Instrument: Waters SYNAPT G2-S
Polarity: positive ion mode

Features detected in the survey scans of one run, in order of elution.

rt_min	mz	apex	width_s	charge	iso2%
1.77	171.042	9.3e2	4	-	-
1.77	365.171	8.2e2	6	-	-
1.77	141.092	8.2e2	10	-	-
1.79	137.060	7.9e3	4	-	-
1.79	222.076	7.7e3	4	-	-
1.79	332.134	6.8e3	6	1	-
1.79	283.165	5.1e3	5	-	-
1.79	130.050	4.8e3	5	-	-
1.79	153.055	4.5e3	4	-	-
1.79	211.144	4.1e3	3	-	-
1.79	156.102	3.9e3	4	-	-
1.79	445.264	3.4e3	4	-	-
1.79	462.290	2.1e3	4	-	-
1.79	237.160	2.0e3	4	-	-
1.79	128.107	1.7e3	7	-	-
1.79	125.060	1.4e3	4	-	-
1.79	125.096	1.1e3	5	-	-
1.80	180.102	5.0e3	4	-	-
1.80	225.123	4.9e3	6	-	-
1.80	178.086	4.7e3	4	-	-
1.80	221.129	4.4e3	4	-	-
1.80	283.128	3.6e3	5	-	-
1.80	162.092	2.4e3	6	-	-
1.80	164.107	2.0e3	5	-	-
1.80	211.096	1.2e3	5	-	-
1.80	223.133	9.4e2	10	-	-
1.80	253.144	5.7e2	8	-	-
1.82	134.060	7.9e3	4	-	-
1.82	406.207	5.8e3	3	-	-
1.82	427.135	5.6e3	4	-	-
1.82	149.096	5.1e3	14	-	-
1.82	192.103	4.3e3	4	-	-
1.82	131.086	4.0e3	7	-	-
1.82	220.097	3.2e3	4	-	-
1.82	167.107	2.9e3	5	-	-
1.82	145.101	2.8e3	7	-	-
1.82	259.109	2.8e3	8	-	-
1.82	178.050	2.6e3	4	-	-
1.82	163.112	2.3e3	8	-	-
1.82	205.097	2.1e3	9	-	-
1.82	351.105	2.0e3	5	-	-
1.82	246.170	1.8e3	7	-	-
1.82	253.118	1.3e3	5	-	-
1.82	173.096	1.2e3	6	-	-
1.82	117.072	1.1e3	11	-	-
1.82	145.065	8.8e2	7	-	-
1.82	306.137	6.0e2	15	-	-
1.84	130.065	7.6e3	4	-	-
1.84	271.060	5.7e3	3	-	-
1.84	316.212	5.2e3	3	-	-
1.84	195.102	5.1e3	3	-	-
1.84	285.085	5.0e3	5	-	-
1.84	158.060	3.8e3	3	-	-
1.84	251.091	3.7e3	4	-	-
1.84	289.070	3.2e3	4	-	-
1.84	207.065	2.8e3	4	-	-
1.84	119.086	2.2e3	8	-	-
1.84	274.110	2.1e3	14	-	-
1.84	327.141	2.1e3	4	-	-
1.84	229.155	2.1e3	6	-	-
1.84	242.139	1.8e3	7	-	-
1.84	360.201	1.7e3	4	-	-
1.84	315.137	1.5e3	4	-	-
1.84	204.102	1.5e3	10	-	-
1.84	282.144	1.1e3	5	-	-
1.84	293.151	7.3e2	6	-	-
1.84	106.066	7.3e2	5	-	-
1.84	115.054	6.6e2	13	-	-
1.84	133.065	5.7e2	7	-	-
1.85	227.139	7.2e3	5	-	-
1.85	387.163	3.6e3	5	-	-
1.85	223.144	2.5e3	5	-	-
1.85	132.045	1.8e3	6	-	-
1.85	163.076	1.5e3	10	-	-
1.85	135.081	1.2e3	22	-	-
1.85	311.106	8.6e2	4	-	-
1.85	328.223	7.0e2	11	-	-
1.87	181.133	7.1e3	3	-	-
1.87	174.092	6.6e3	6	-	-
1.87	146.060	4.8e3	6	-	-
1.87	276.126	4.4e3	6	-	-
1.87	122.061	4.2e3	7	-	-
1.87	160.076	3.8e3	5	-	-
1.87	159.029	3.3e3	3	-	-
1.87	206.082	2.6e3	5	-	-
1.87	266.140	2.6e3	5	-	-
1.87	174.055	2.3e3	5	-	-
1.87	141.019	1.3e3	14	-	-
1.87	211.132	1.0e3	7	-	-
1.87	246.115	5.1e2	10	-	-
1.89	177.055	7.9e3	7	-	-
1.89	132.102	7.0e3	5	-	-
1.89	243.134	6.1e3	5	-	-
1.89	207.138	5.2e3	7	-	-
1.89	409.183	4.9e3	4	-	-
1.89	231.113	4.7e3	7	-	-
1.89	247.129	4.2e3	7	-	-
1.89	201.124	4.0e3	4	-	-
1.89	250.144	3.7e3	7	-	-
1.89	214.086	2.9e3	6	-	-
1.89	123.044	2.8e3	7	-	-
1.89	136.076	2.1e3	7	-	-
1.89	168.081	1.9e3	8	-	-
1.89	147.117	1.6e3	12	-	-
1.89	232.133	1.5e3	8	-	-
1.89	273.125	1.4e3	8	-	-
1.92	170.081	5.5e3	9	-	-
1.92	151.112	5.1e3	5	-	-
1.92	331.132	4.4e3	5	-	-
1.92	345.159	4.4e3	8	-	-
1.92	208.134	4.0e3	6	-	-
1.92	143.073	3.5e3	5	-	-
1.92	158.080	3.1e3	9	-	-
1.92	191.072	1.3e3	9	-	-
1.93	146.097	7.6e3	6	-	-
1.93	158.097	5.7e3	6	-	-
1.93	161.107	4.4e3	5	-	-
1.93	162.092	4.2e3	6	-	-
1.93	176.108	4.0e3	6	-	-
1.93	176.072	3.5e3	5	-	-
1.93	359.134	3.2e3	4	-	-
1.93	148.076	3.1e3	10	-	-
1.93	128.071	3.0e3	8	-	-
1.93	253.154	2.3e3	7	-	-
1.93	132.081	1.7e3	16	-	-
1.93	265.118	1.7e3	14	-	-
1.93	357.151	1.4e3	10	-	-
1.95	131.086	4.5e3	4	-	-
1.95	191.107	4.0e3	6	-	-
1.95	550.342	3.7e3	3	-	-
1.95	454.233	2.5e3	4	-	-
1.95	191.143	1.8e3	7	-	-
1.95	341.080	1.8e3	5	-	-
1.95	173.133	1.7e3	6	-	-
1.95	182.081	7.9e2	6	-	-
1.97	172.060	3.1e3	3	-	-
1.97	316.115	2.9e3	3	-	-
1.97	147.044	1.8e3	4	-	-
1.97	286.110	1.6e3	8	-	-
1.97	229.104	1.2e3	5	-	-
1.97	260.093	8.0e2	9	-	-
1.97	287.054	6.5e2	6	-	-
1.99	302.150	7.8e3	7	-	-
1.99	162.055	7.1e3	3	-	-
1.99	179.107	5.2e3	4	-	-
1.99	240.122	2.2e3	10	-	-
1.99	177.091	2.1e3	5	-	-
1.99	122.027	2.0e3	8	-	-
1.99	159.092	1.7e3	8	-	-
1.99	296.161	1.4e3	5	-	-
1.99	161.096	1.4e3	21	-	-
1.99	125.096	1.4e3	5	-	-
1.99	302.197	1.4e3	7	-	-
1.99	224.091	8.8e2	8	-	-
1.99	221.117	8.5e2	16	-	-
1.99	426.180	8.2e2	12	-	-
2.00	151.112	4.9e3	3	-	-
2.00	303.154	4.6e3	4	-	-
2.00	123.117	4.5e3	9	-	-
2.00	177.102	3.1e3	4	-	-
2.00	105.070	1.6e3	18	-	-
2.00	252.159	1.2e3	4	-	-
2.00	170.060	8.5e2	5	-	-
2.00	280.116	7.3e2	6	-	-
2.02	109.102	7.5e3	3	-	-
2.02	131.049	5.8e3	3	-	-
2.02	195.077	2.3e3	6	-	-
2.02	153.055	2.0e3	6	-	-
2.02	325.137	1.9e3	6	-	-
2.02	205.123	1.1e3	24	-	-
2.02	282.132	1.0e3	10	-	-
2.02	225.149	9.0e2	15	-	-
2.02	342.191	8.5e2	6	-	-
2.02	159.081	7.4e2	12	-	-
2.02	261.149	6.3e2	6	-	-
2.02	229.155	5.7e2	8	-	-
2.04	653.135	2.3e3	3	-	-
2.04	236.091	2.3e3	5	-	-
2.04	206.081	2.2e3	7	-	-
2.04	139.112	9.7e2	11	-	-
2.04	360.190	7.0e2	7	-	-
2.04	117.070	5.3e2	33	-	-
2.05	118.065	3.9e3	4	-	-
2.05	319.126	3.9e3	6	-	-
2.05	192.102	3.8e3	4	-	-
2.05	237.124	3.6e3	4	-	-
2.05	144.045	3.0e3	5	-	-
2.05	210.111	2.8e3	4	-	-
2.05	245.129	1.1e3	11	-	-
2.05	214.144	5.0e2	7	-	-
2.05	145.065	4.2e2	13	-	-
2.07	242.139	2.9e3	4	-	-
2.07	263.088	2.5e3	4	-	-
2.07	137.096	2.1e3	5	-	-
2.07	252.122	2.0e3	16	-	-
2.07	264.122	1.6e3	5	-	-
2.07	410.105	1.3e3	5	-	-
2.07	427.192	1.2e3	13	-	-
2.07	399.166	4.1e2	8	-	-
2.07	283.152	3.6e2	7	-	-
